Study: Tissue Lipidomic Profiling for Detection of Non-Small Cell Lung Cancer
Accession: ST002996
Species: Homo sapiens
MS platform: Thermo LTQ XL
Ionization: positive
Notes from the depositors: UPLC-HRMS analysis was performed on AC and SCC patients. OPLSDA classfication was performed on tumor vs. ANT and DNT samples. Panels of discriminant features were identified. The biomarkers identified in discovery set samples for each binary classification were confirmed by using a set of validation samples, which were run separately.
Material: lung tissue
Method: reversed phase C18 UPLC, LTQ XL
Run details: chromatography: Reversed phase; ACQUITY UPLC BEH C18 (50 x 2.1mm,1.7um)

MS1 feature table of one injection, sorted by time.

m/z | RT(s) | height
167.012 | 7 | 2.1e5
64.015 | 10 | 4.7e5
102.127 | 12 | 9.8e5
102.127 | 17 | 9.4e5
64.015 | 21 | 4.7e5
84.080 | 21 | 4.1e5
121.122 | 24 | 2.1e5
384.347 | 26 | 4.4e5
84.080 | 26 | 3.9e5
102.091 | 26 | 2.5e5
406.328 | 26 | 1.2e5
121.122 | 29 | 2.7e5
64.015 | 31 | 1.2e6
204.123 | 33 | 1.3e7
64.015 | 33 | 3.9e6
132.101 | 33 | 1.7e6
80.947 | 33 | 1.3e6
90.976 | 33 | 1.1e6
163.115 | 33 | 9.1e5
79.989 | 33 | 7.8e5
90.054 | 33 | 3.6e5
121.974 | 33 | 2.0e5
114.065 | 33 | 1.8e5
104.109 | 33 | 1.7e5
140.067 | 33 | 1.2e5
162.115 | 33 | 8.3e4
104.111 | 33 | 8.1e4
232.153 | 33 | 7.8e4
144.101 | 33 | 6.6e4
64.015 | 35 | 4.4e6
118.086 | 35 | 4.3e6
102.127 | 35 | 1.9e6
140.068 | 35 | 1.3e6
96.921 | 35 | 8.6e5
126.021 | 35 | 6.3e5
137.045 | 35 | 6.2e5
82.944 | 35 | 3.6e5
104.108 | 35 | 3.1e5
146.117 | 35 | 2.8e5
104.108 | 35 | 2.7e5
158.964 | 35 | 2.6e5
105.041 | 35 | 2.1e5
159.027 | 35 | 2.1e5
98.918 | 35 | 1.6e5
137.070 | 35 | 1.6e5
104.110 | 35 | 1.5e5
175.001 | 35 | 1.4e5
148.003 | 35 | 1.4e5
104.103 | 35 | 1.2e5
184.093 | 35 | 1.2e5
162.109 | 35 | 1.1e5
358.202 | 35 | 1.1e5
162.117 | 35 | 8.3e4
218.137 | 35 | 8.2e4
358.198 | 35 | 8.2e4
174.939 | 35 | 7.8e4
204.119 | 35 | 7.8e4
203.149 | 35 | 7.3e4
169.985 | 35 | 7.2e4
185.959 | 35 | 6.7e4
120.065 | 35 | 6.6e4
143.047 | 35 | 6.4e4
204.128 | 35 | 6.2e4
104.106 | 38 | 3.1e7
162.112 | 38 | 1.2e7
132.102 | 38 | 3.3e6
90.976 | 38 | 1.7e6
275.212 | 38 | 8.9e5
116.070 | 38 | 8.0e5
106.950 | 38 | 6.7e5
166.086 | 38 | 5.4e5
86.096 | 38 | 2.2e5
61.039 | 38 | 2.0e5
112.895 | 38 | 1.8e5
147.075 | 38 | 1.3e5
72.080 | 38 | 1.3e5
135.002 | 38 | 1.2e5
122.924 | 38 | 1.1e5
174.937 | 38 | 8.4e4
159.027 | 38 | 8.0e4
283.740 | 38 | 7.0e4
197.416 | 38 | 7.0e4
118.086 | 40 | 5.0e6
64.015 | 40 | 3.5e6
90.054 | 40 | 8.7e5
425.136 | 40 | 3.5e5
76.039 | 40 | 1.5e5
81.987 | 40 | 1.2e5
158.963 | 40 | 1.1e5
266.150 | 40 | 9.0e4
79.020 | 40 | 8.4e4
246.241 | 40 | 7.9e4
244.192 | 40 | 6.9e4
250.176 | 40 | 6.3e4
132.101 | 42 | 2.9e6
64.015 | 42 | 2.6e6
453.167 | 42 | 2.5e6
79.989 | 42 | 2.1e6
148.060 | 42 | 5.3e5
228.195 | 42 | 3.5e5
175.118 | 42 | 1.1e5
404.204 | 42 | 1.0e5
404.208 | 42 | 9.7e4
244.189 | 42 | 6.8e4
274.274 | 44 | 8.4e6
318.300 | 44 | 2.0e6
147.112 | 44 | 3.7e5
415.210 | 44 | 2.1e5
433.243 | 44 | 1.3e5
288.281 | 44 | 9.7e4
362.324 | 44 | 8.8e4
319.301 | 44 | 7.0e4
230.247 | 44 | 6.7e4
288.304 | 44 | 6.5e4
288.290 | 47 | 1.7e7
112.086 | 47 | 2.7e6
304.284 | 49 | 3.2e6
244.263 | 49 | 2.4e6
245.266 | 49 | 1.0e5
288.295 | 49 | 8.4e4
288.283 | 49 | 7.4e4
272.257 | 49 | 6.9e4
370.297 | 49 | 6.6e4
370.292 | 49 | 6.0e4
302.305 | 51 | 1.7e6
95.060 | 51 | 2.3e5
346.329 | 51 | 1.5e5
316.311 | 51 | 6.3e4
316.320 | 53 | 1.0e7
296.257 | 53 | 2.8e5
372.309 | 53 | 2.3e5
59.060 | 53 | 1.8e5
280.262 | 53 | 7.6e4
305.286 | 53 | 6.5e4
272.295 | 56 | 1.5e6
424.341 | 56 | 2.4e5
398.326 | 56 | 1.6e5
273.297 | 56 | 8.4e4
113.089 | 56 | 7.5e4
372.313 | 56 | 6.2e4
104.106 | 58 | 2.4e6
300.289 | 58 | 2.1e6
332.315 | 58 | 1.6e6
64.015 | 58 | 9.2e5
374.362 | 58 | 4.0e5
298.273 | 58 | 2.3e5
398.324 | 58 | 1.1e5
333.317 | 58 | 1.1e5
330.336 | 60 | 1.9e6
121.121 | 60 | 2.2e5
331.338 | 60 | 1.8e5
400.342 | 62 | 3.9e6
112.086 | 62 | 2.7e6
102.127 | 62 | 6.9e5
356.351 | 62 | 4.5e5
412.377 | 62 | 1.6e5
408.285 | 62 | 8.2e4
352.320 | 65 | 2.3e6
426.357 | 65 | 1.9e6
228.195 | 65 | 5.8e5
336.325 | 65 | 5.6e5
84.080 | 65 | 3.9e5
59.060 | 65 | 3.0e5
392.312 | 65 | 1.5e5
452.370 | 65 | 7.0e4
496.338 | 67 | 3.0e6
102.127 | 67 | 6.5e5
118.086 | 67 | 3.0e5
102.091 | 67 | 2.4e5
374.301 | 67 | 1.2e5
522.351 | 67 | 9.1e4
280.263 | 69 | 3.9e5
454.290 | 69 | 9.7e4
384.345 | 69 | 7.5e4
64.015 | 71 | 9.2e5
280.263 | 74 | 1.3e6
358.367 | 74 | 9.9e5
281.266 | 74 | 1.6e5
297.289 | 74 | 9.2e4
200.163 | 74 | 7.2e4
559.516 | 74 | 6.6e4
402.391 | 74 | 6.1e4
64.015 | 76 | 9.6e5
102.127 | 76 | 6.2e5
428.373 | 78 | 1.9e6
354.336 | 78 | 1.5e6
438.296 | 78 | 2.7e5
376.317 | 78 | 2.4e5
454.387 | 80 | 2.2e5
162.112 | 80 | 2.1e5
184.073 | 80 | 1.9e5
279.158 | 80 | 9.2e4
336.324 | 80 | 8.3e4
102.127 | 83 | 7.3e5
167.012 | 83 | 7.6e4
186.043 | 83 | 7.0e4
256.263 | 85 | 3.7e5
173.132 | 85 | 2.9e5
102.091 | 85 | 1.9e5
256.226 | 85 | 1.2e5
64.015 | 87 | 2.2e6
102.127 | 87 | 5.6e5
191.142 | 87 | 1.4e5
228.189 | 87 | 7.9e4
228.196 | 90 | 1.0e7
408.308 | 90 | 3.3e6
524.370 | 90 | 1.2e6
386.326 | 90 | 6.1e5
227.211 | 90 | 3.8e5
163.148 | 90 | 3.1e5
81.069 | 90 | 3.0e5
270.241 | 90 | 1.1e5
424.280 | 90 | 9.0e4
149.132 | 90 | 8.2e4
282.279 | 92 | 3.8e6
64.015 | 92 | 2.2e6
563.550 | 92 | 9.9e5
59.060 | 92 | 2.0e5
299.305 | 94 | 3.5e5
105.041 | 94 | 1.1e5
482.323 | 96 | 7.4e5
67.053 | 96 | 6.1e4
244.191 | 99 | 6.3e6
64.015 | 99 | 1.5e6
209.153 | 99 | 2.8e5
227.164 | 99 | 2.4e5
191.143 | 99 | 2.3e5
107.085 | 99 | 1.4e5
131.085 | 99 | 9.8e4
181.158 | 99 | 6.6e4
102.127 | 103 | 5.9e5
84.080 | 103 | 3.6e5
64.015 | 108 | 5.6e5
112.086 | 108 | 1.2e5
162.112 | 108 | 9.4e4
121.122 | 110 | 1.6e5
102.127 | 113 | 7.7e5
184.073 | 113 | 1.1e5
466.328 | 115 | 3.2e5
167.012 | 115 | 1.6e5
121.122 | 117 | 1.7e5
102.127 | 120 | 8.0e5
84.080 | 120 | 3.2e5
102.091 | 120 | 2.2e5
102.127 | 124 | 8.8e5
84.080 | 124 | 3.4e5
59.060 | 124 | 8.8e4
64.015 | 127 | 5.0e5
64.015 | 129 | 6.9e5
64.015 | 131 | 1.0e6
256.227 | 131 | 2.6e5
167.012 | 131 | 1.8e5
272.221 | 131 | 8.6e4
284.294 | 134 | 6.2e5
567.579 | 134 | 9.0e4
310.310 | 136 | 8.9e5
593.594 | 136 | 1.2e5
311.312 | 136 | 1.1e5
59.060 | 136 | 1.0e5
105.041 | 136 | 8.1e4
64.015 | 138 | 1.2e6
391.283 | 138 | 1.8e5
121.122 | 138 | 1.7e5
619.610 | 138 | 1.0e5
84.080 | 141 | 3.4e5
121.122 | 141 | 1.5e5
64.015 | 143 | 9.0e5
102.127 | 143 | 7.8e5
336.325 | 148 | 2.1e5
272.222 | 148 | 1.4e5
256.227 | 148 | 1.3e5
102.127 | 150 | 7.6e5
64.015 | 150 | 7.2e5
102.091 | 150 | 2.1e5
64.015 | 160 | 5.1e5
84.080 | 162 | 3.3e5
102.091 | 162 | 2.2e5
171.149 | 162 | 7.8e4
64.015 | 167 | 4.8e5
84.080 | 169 | 3.3e5
139.049 | 174 | 6.2e4
64.015 | 176 | 4.7e5
167.012 | 176 | 1.8e5
102.091 | 178 | 2.1e5
64.015 | 183 | 5.4e5
102.127 | 186 | 9.6e5
102.127 | 190 | 8.9e5
186.043 | 193 | 1.5e5
139.049 | 193 | 7.4e4
64.015 | 195 | 5.0e5
84.080 | 197 | 3.3e5
102.091 | 197 | 2.1e5
121.122 | 197 | 1.7e5
64.015 | 200 | 4.8e5
64.015 | 207 | 4.6e5
64.015 | 209 | 5.3e5
64.015 | 212 | 6.6e5
102.091 | 212 | 2.2e5
102.127 | 216 | 9.4e5
338.341 | 219 | 4.2e6
675.675 | 219 | 2.2e6
64.015 | 219 | 2.0e6
355.368 | 219 | 4.4e5
360.323 | 219 | 2.8e5
59.060 | 219 | 1.6e5
75.076 | 219 | 1.2e5
105.041 | 219 | 1.1e5
64.015 | 221 | 1.8e6
102.127 | 223 | 6.9e5
64.015 | 226 | 1.4e6
84.080 | 228 | 3.3e5
59.060 | 230 | 7.2e4
102.127 | 238 | 9.2e5
102.091 | 240 | 2.5e5
84.080 | 242 | 3.4e5
121.122 | 245 | 2.1e5
102.127 | 247 | 9.2e5
84.080 | 247 | 3.6e5
102.091 | 247 | 2.3e5
64.015 | 252 | 4.7e5
64.015 | 257 | 5.3e5
197.128 | 257 | 8.0e4
102.127 | 266 | 9.8e5
171.149 | 266 | 7.7e4
406.328 | 268 | 1.0e5
121.122 | 273 | 2.6e5
84.080 | 276 | 4.0e5
102.091 | 276 | 2.6e5
102.127 | 278 | 9.6e5
64.015 | 278 | 5.4e5
59.060 | 278 | 1.0e5
64.015 | 283 | 4.8e5
84.080 | 283 | 4.0e5
102.091 | 283 | 2.4e5
102.127 | 292 | 9.2e5
102.127 | 297 | 9.0e5
64.015 | 297 | 5.5e5
84.080 | 297 | 4.3e5
512.502 | 299 | 7.3e5
102.091 | 299 | 2.8e5
59.060 | 299 | 1.3e5
103.111 | 299 | 7.1e4
102.127 | 304 | 8.7e5
64.015 | 304 | 5.7e5
102.091 | 306 | 2.6e5
391.283 | 306 | 8.7e4
102.127 | 311 | 9.1e5
121.122 | 311 | 3.0e5
84.080 | 313 | 4.2e5
64.015 | 318 | 5.9e5
121.122 | 318 | 3.0e5
84.080 | 320 | 4.4e5
102.091 | 320 | 2.7e5
64.015 | 323 | 5.3e5
279.159 | 323 | 1.8e5
102.127 | 330 | 8.8e5
64.015 | 332 | 4.9e5
121.122 | 332 | 3.0e5
84.080 | 341 | 4.3e5
675.543 | 344 | 1.1e6
84.080 | 346 | 4.5e5
678.505 | 346 | 2.5e5
103.111 | 346 | 6.8e4
102.127 | 351 | 8.4e5
701.558 | 353 | 1.0e6
102.091 | 355 | 2.9e5
61.064 | 355 | 8.7e4
704.521 | 358 | 2.0e5
84.080 | 362 | 4.6e5
84.080 | 367 | 4.5e5
64.015 | 369 | 8.9e5
61.064 | 369 | 9.6e4
102.127 | 372 | 9.0e5
102.091 | 372 | 3.0e5
59.060 | 372 | 3.0e5
730.537 | 374 | 1.5e6
105.041 | 374 | 1.5e5
81.172 | 374 | 7.7e4
79.989 | 376 | 1.4e5
64.016 | 379 | 7.5e4
125.985 | 379 | 6.0e4
64.015 | 381 | 5.6e6
186.043 | 381 | 2.0e5
167.012 | 381 | 1.9e5
369.350 | 381 | 1.3e5
81.520 | 381 | 1.3e5
428.386 | 381 | 8.7e4
102.033 | 381 | 6.6e4
64.015 | 383 | 5.6e6
756.553 | 383 | 1.2e6
806.568 | 383 | 7.7e5
105.041 | 383 | 5.1e5
59.060 | 388 | 3.6e5
780.552 | 390 | 1.0e6
84.080 | 390 | 4.9e5
279.158 | 390 | 1.6e5
102.091 | 392 | 3.2e5
102.127 | 394 | 9.2e5
391.282 | 394 | 7.7e4
689.558 | 397 | 1.3e6
